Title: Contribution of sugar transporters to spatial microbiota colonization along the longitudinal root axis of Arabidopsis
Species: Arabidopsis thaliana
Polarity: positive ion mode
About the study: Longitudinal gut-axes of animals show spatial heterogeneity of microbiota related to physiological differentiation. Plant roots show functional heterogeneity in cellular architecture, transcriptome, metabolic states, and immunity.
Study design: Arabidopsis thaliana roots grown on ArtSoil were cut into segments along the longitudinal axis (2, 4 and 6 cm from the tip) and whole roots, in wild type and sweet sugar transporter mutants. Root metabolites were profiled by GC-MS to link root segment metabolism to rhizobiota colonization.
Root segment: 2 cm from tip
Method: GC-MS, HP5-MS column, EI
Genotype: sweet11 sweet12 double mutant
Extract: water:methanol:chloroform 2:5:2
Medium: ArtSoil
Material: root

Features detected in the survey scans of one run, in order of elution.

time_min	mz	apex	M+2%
14.75	198.0	3.0e3	-
14.75	391.1	2.8e3	-
14.75	480.2	2.7e3	18
14.75	360.1	2.5e3	-
14.75	328.1	2.5e3	-
14.75	112.0	2.3e3	-
14.75	392.1	2.2e3	-
14.75	80.0	2.1e3	-
14.75	350.1	2.1e3	-
14.75	140.0	2.1e3	-
14.75	420.2	2.0e3	-
14.75	335.1	2.0e3	-
14.75	249.0	1.9e3	-
14.75	405.1	1.9e3	-
14.75	289.1	1.7e3	-
14.75	351.1	1.5e3	-
14.75	153.0	1.5e3	-
14.76	393.2	2.4e3	-
14.76	422.2	2.2e3	-
14.76	98.0	2.0e3	-
14.76	288.1	2.0e3	-
14.76	315.0	1.9e3	-
14.76	258.0	1.7e3	-
14.76	379.1	1.6e3	-
14.76	421.1	1.4e3	-
14.76	435.1	1.3e3	-
14.80	146.1	2.5e3	-
14.80	111.9	1.6e3	-
14.80	230.1	8.6e3	-
14.80	128.0	7.0e3	-
14.80	200.1	4.3e3	-
14.80	140.0	2.7e3	-
14.80	434.3	2.6e3	-
14.80	228.1	3.1e3	-
14.80	214.0	1.8e3	-
14.80	313.2	1.5e3	-
14.81	329.1	2.1e3	-
14.81	188.1	7.3e3	-
14.81	518.3	4.6e3	-
14.81	428.2	3.2e3	-
14.81	519.3	2.5e3	15
14.81	273.1	2.0e3	-
14.81	403.1	2.0e3	-
14.81	330.1	1.5e3	-
14.81	429.1	1.5e3	-
14.82	154.0	4.9e3	-
14.82	303.1	2.0e3	-
14.82	254.1	2.0e3	-
14.83	110.0	1.4e3	-
14.86	389.1	1.3e3	-
14.88	299.2	9.2e3	-
14.88	132.0	3.9e3	-
14.88	145.0	2.8e3	-
14.90	243.0	3.2e3	-
14.90	324.1	2.1e3	12
14.90	96.0	1.8e3	-
14.90	293.1	3.1e3	-
14.90	83.0	2.9e3	-
14.90	210.1	2.6e3	-
14.90	66.9	1.4e3	-
14.90	294.0	1.4e3	-
14.90	163.0	6.1e3	-
14.90	234.1	4.8e3	-
14.90	72.1	4.2e3	-
14.90	300.1	4.0e3	-
14.90	245.1	3.0e3	-
14.90	244.1	2.7e3	-
14.90	116.0	2.5e3	-
14.90	365.2	2.3e3	19
14.90	174.0	2.0e3	-
14.90	142.0	1.9e3	-
14.90	128.0	1.7e3	-
14.90	304.1	1.7e3	-
14.90	112.9	1.7e3	-
14.90	114.0	1.7e3	-
14.90	342.1	1.5e3	-
14.90	276.0	1.3e3	-
14.91	305.1	1.1e4	-
14.91	201.1	1.0e4	-
14.91	291.1	1.0e4	-
14.91	235.1	8.5e3	15
14.91	100.0	7.6e3	-
14.91	130.0	6.9e3	-
14.91	190.1	6.0e3	-
14.91	221.0	5.9e3	20
14.91	214.1	5.4e3	-
14.91	101.0	4.9e3	-
14.91	143.0	4.7e3	-
14.91	186.1	4.2e3	-
14.91	203.0	4.2e3	-
14.91	306.1	4.2e3	-
14.91	102.0	3.8e3	-
14.91	292.1	3.7e3	-
14.91	172.0	3.7e3	-
14.91	274.1	3.6e3	-
14.91	376.1	3.6e3	19
14.91	337.1	3.5e3	21
14.91	273.1	2.8e3	-
14.91	232.1	2.7e3	-
14.91	169.0	2.7e3	-
14.91	242.0	2.6e3	-
14.91	302.1	2.6e3	-
14.91	216.1	2.5e3	-
14.91	344.1	2.3e3	22
14.91	247.0	2.2e3	-
14.91	269.0	2.2e3	-
14.91	215.0	2.1e3	-
14.91	279.1	1.9e3	-
14.91	347.1	1.9e3	-
14.91	187.0	1.8e3	-
14.91	270.0	1.8e3	-
14.91	209.0	1.8e3	-
14.91	259.0	1.8e3	-
14.91	304.0	1.5e3	-
14.91	199.9	1.4e3	-
14.91	88.0	1.4e3	-
14.91	230.1	9.0e3	-
14.91	231.1	6.3e3	-
14.91	268.1	4.8e3	-
14.91	177.0	4.8e3	-
14.91	278.1	3.9e3	-
14.91	175.0	3.4e3	-
14.91	246.1	2.5e3	-
14.91	332.1	2.4e3	-
14.91	275.1	2.1e3	-
14.91	269.1	2.0e3	-
14.91	262.1	1.8e3	-
14.91	374.1	1.6e3	-
14.91	178.0	1.5e3	-
14.91	265.0	1.5e3	-
14.91	303.1	1.3e3	-
14.91	173.0	2.6e3	-
14.92	202.1	5.4e3	-
14.93	328.1	3.0e3	-
14.95	280.1	7.1e3	-
14.95	179.0	3.2e3	-
14.95	281.0	3.3e3	-
14.95	354.1	1.7e3	-
14.96	315.0	2.4e3	-
14.96	333.1	1.9e3	29
14.96	247.0	1.4e3	-
14.96	390.1	3.2e3	-
14.97	246.0	2.3e3	-
14.97	300.1	1.8e3	-
14.97	231.0	1.7e3	-
14.97	245.1	6.1e3	-
14.97	299.2	4.1e3	-
14.97	391.1	1.5e3	18
15.01	205.1	7.7e3	-
15.01	244.1	7.4e3	-
15.02	319.1	2.9e3	23
15.02	146.1	1.4e3	-
15.03	204.1	3.1e3	-
15.07	188.0	1.6e3	-
15.07	231.0	1.4e3	-
15.07	346.1	1.3e3	-
15.08	160.0	3.3e3	-
15.08	319.1	2.2e3	24
15.08	305.1	1.5e3	-
15.08	334.1	3.3e3	-
15.08	333.1	7.9e3	-
15.09	359.1	1.4e3	-
15.09	332.1	1.0e4	-
15.09	205.1	4.5e3	-
15.09	345.1	1.3e3	-
15.09	259.0	1.3e3	-
15.11	218.1	2.3e3	-
15.12	429.1	1.4e3	-
15.12	281.0	3.6e3	-
15.13	340.9	1.3e3	-
15.13	156.0	1.9e3	-
15.13	221.0	2.2e3	-
15.17	204.0	2.8e3	-
15.17	157.0	1.5e3	-
15.17	217.1	1.1e4	18
15.17	361.1	4.0e3	18
15.17	169.0	1.3e3	-
15.21	243.1	1.7e3	-
15.21	333.1	1.4e3	-
15.24	331.1	2.5e3	-
15.26	156.0	1.5e3	-
15.27	85.1	3.7e3	-
15.27	99.1	2.1e3	-
15.27	97.0	1.5e3	-
15.27	113.0	1.5e3	-
15.27	146.0	1.3e3	-
15.27	71.1	4.4e3	-
15.29	246.1	2.7e3	16
15.29	318.1	1.8e3	-
15.29	227.0	1.3e3	-
15.32	333.1	2.8e3	19
15.32	292.1	2.2e3	-
15.32	320.1	1.3e3	-
15.32	362.1	1.5e3	-
15.33	319.1	3.1e3	-
15.33	332.1	1.6e3	-
15.33	103.0	5.9e3	-
15.33	231.0	2.6e3	-
15.33	221.0	2.1e3	-
15.33	143.0	2.0e3	-
15.33	89.0	1.4e3	-
15.33	170.0	1.4e3	-
15.33	129.0	6.5e3	-
15.33	189.0	5.9e3	-
15.33	361.1	3.9e3	-
15.33	305.1	3.0e3	-
15.33	169.0	2.2e3	-
15.33	157.0	2.1e3	-
15.33	100.9	2.1e3	-
15.33	190.0	1.8e3	-
15.33	271.0	1.6e3	29
15.33	245.0	1.3e3	-
15.34	117.0	4.4e3	-
15.34	243.0	2.4e3	-
15.34	203.1	2.3e3	-
15.34	435.2	1.7e3	20
15.34	345.0	1.5e3	-
15.38	146.0	1.3e3	-
15.39	291.1	2.4e3	-
15.39	247.1	1.6e3	-
15.43	237.0	1.4e3	-
15.44	293.2	7.7e3	14
15.45	84.0	2.0e3	-
15.46	96.0	1.8e3	-
15.46	211.0	5.0e3	20
15.46	340.0	2.7e3	13
15.46	311.1	1.3e3	-
15.47	243.0	3.4e3	-
15.47	201.1	1.8e3	-
15.49	332.0	2.1e3	-
15.49	190.0	1.4e3	-
15.50	411.1	1.9e3	-
15.51	230.1	2.6e3	-
15.52	116.0	5.2e3	-
15.52	161.0	2.9e3	-
15.53	381.1	3.9e3	10
15.53	101.0	2.2e3	-
15.53	86.9	1.4e3	-
15.54	361.1	1.4e3	16
15.54	286.2	5.0e3	-
15.54	146.0	1.7e3	-
15.54	287.1	1.7e3	-
15.55	129.0	6.2e3	-
15.55	143.0	3.9e3	-
15.55	405.1	1.3e3	-
15.55	189.0	7.6e3	-
15.55	204.1	5.9e3	-
15.55	359.1	5.8e3	-
15.55	157.0	4.7e3	-
15.55	229.1	4.1e3	-
15.55	291.1	2.3e3	-
15.55	245.1	2.3e3	-
15.55	345.1	2.3e3	29
15.55	423.1	1.9e3	-
15.55	279.1	1.6e3	-
15.55	231.0	1.6e3	-
15.55	175.0	1.3e3	-
15.55	306.1	7.1e3	-
15.55	277.1	6.5e3	-
15.55	307.1	6.0e3	-
15.55	433.2	5.4e3	-
15.55	191.0	5.2e3	-
15.55	331.1	4.0e3	-
15.55	435.2	3.8e3	-
15.55	308.1	2.3e3	-
15.55	278.1	2.3e3	-
15.55	190.0	1.9e3	-
15.55	436.1	1.8e3	15
15.55	220.0	1.7e3	-
15.55	332.1	1.6e3	-
15.55	102.0	1.3e3	-
15.56	406.1	1.4e3	-
15.57	297.1	1.7e3	-
15.58	221.1	4.9e3	-
15.58	281.0	2.8e3	-
15.58	295.1	2.4e3	-
15.58	222.0	1.4e3	-
15.60	140.0	5.8e3	-
15.63	70.1	7.1e3	-
15.63	112.1	6.2e3	-
15.63	101.0	5.0e3	-
15.63	96.0	4.6e3	-
15.63	86.0	3.6e3	-
15.63	123.0	3.1e3	-
15.63	182.1	3.0e3	-
15.63	90.0	1.7e3	-
15.63	124.0	1.3e3	-
15.63	61.0	1.1e4	8
15.63	105.0	1.0e4	-
15.63	84.1	1.0e4	-
15.63	109.1	9.1e3	-
15.63	227.1	8.4e3	-
15.63	99.0	8.2e3	-
15.63	188.1	7.1e3	-
15.63	173.0	6.7e3	-
15.63	135.0	5.4e3	-
15.63	199.1	5.4e3	-
15.63	241.1	5.3e3	-
15.63	93.0	5.3e3	-
15.63	121.1	4.8e3	-
15.63	115.0	4.6e3	-
15.63	327.2	4.3e3	-
15.63	195.1	4.3e3	-
15.63	125.1	4.0e3	-
15.63	154.1	4.0e3	-
15.63	68.0	3.8e3	-
15.63	255.1	3.7e3	-
15.63	216.1	3.7e3	-
15.63	82.1	3.6e3	-
15.63	91.0	3.5e3	-
15.63	172.0	3.2e3	-
15.63	87.0	3.1e3	-
15.63	311.2	2.8e3	-
15.63	139.1	2.8e3	-
15.63	113.1	2.6e3	-
15.63	163.0	2.0e3	-
15.63	88.0	1.9e3	-
15.63	168.0	1.8e3	-
15.63	214.1	1.8e3	-
15.63	106.0	1.7e3	-
15.63	102.0	1.6e3	-
15.63	242.1	1.6e3	-
15.63	137.0	1.4e3	-
15.63	175.1	1.4e3	-
15.63	181.1	1.3e3	-
15.63	210.1	1.3e3	-
15.64	299.2	8.9e3	12
15.64	89.0	7.9e3	-
15.64	85.1	7.6e3	-
15.64	215.1	7.6e3	-
15.64	213.1	6.3e3	-
15.64	157.1	5.1e3	-
15.64	283.2	5.0e3	-
15.64	174.1	4.0e3	-
15.64	107.0	3.9e3	-
15.64	126.0	3.7e3	-
15.64	230.1	3.7e3	-
15.64	155.0	2.8e3	-
15.64	169.0	2.3e3	-
15.64	141.0	2.3e3	-
15.64	209.1	2.3e3	-
15.64	153.1	2.2e3	-
15.64	219.0	2.2e3	-
15.64	110.1	2.1e3	-
15.64	167.0	1.9e3	-
15.64	231.1	1.7e3	-
15.64	196.1	1.6e3	-
15.64	177.0	1.3e3	-
15.64	256.1	1.3e3	-
15.64	92.0	1.3e3	-
15.64	361.2	5.8e3	24
15.64	204.1	3.4e3	-
15.65	331.1	1.9e3	-
15.70	359.1	1.3e3	-
15.70	292.1	6.7e3	-
15.70	319.1	5.3e3	25
15.70	307.1	2.2e3	15
15.70	282.1	2.0e3	-
15.70	277.1	1.8e3	-
15.70	433.1	1.3e3	-
15.70	294.1	1.3e3	-
15.70	333.1	7.6e3	20
15.70	305.1	6.0e3	-
15.70	205.1	5.5e3	-
15.70	293.1	2.3e3	-
15.72	318.0	1.5e3	-
15.72	201.1	2.0e3	-
15.74	234.0	1.9e3	-
15.74	264.0	1.5e3	-
15.74	204.1	6.3e3	-
15.74	220.1	1.6e3	-
15.74	206.0	1.4e3	-
15.75	146.0	1.7e3	-
15.75	71.1	2.2e3	-
15.84	258.0	1.4e3	-
15.85	117.0	5.7e3	-
15.85	302.1	1.5e3	-
15.87	221.0	2.0e3	-
15.88	156.0	4.4e3	-
15.88	128.0	2.2e3	-
15.88	155.0	2.2e3	-
15.88	354.1	3.6e3	18
15.92	333.1	2.2e3	-
15.93	142.0	2.1e3	-
15.93	230.0	1.6e3	-
15.94	74.1	9.8e3	-
15.94	116.0	4.8e3	-
15.94	174.0	3.5e3	-
15.94	242.0	2.3e3	-
15.94	374.2	9.9e3	20
15.94	101.0	7.4e3	-
15.94	173.0	6.1e3	-
15.94	171.0	5.6e3	-
15.94	188.1	4.7e3	-
15.94	172.0	4.0e3	-
15.94	115.0	3.8e3	-
15.94	132.0	3.4e3	-
15.94	187.0	2.9e3	-
15.94	245.0	2.0e3	-
15.94	201.0	2.0e3	-
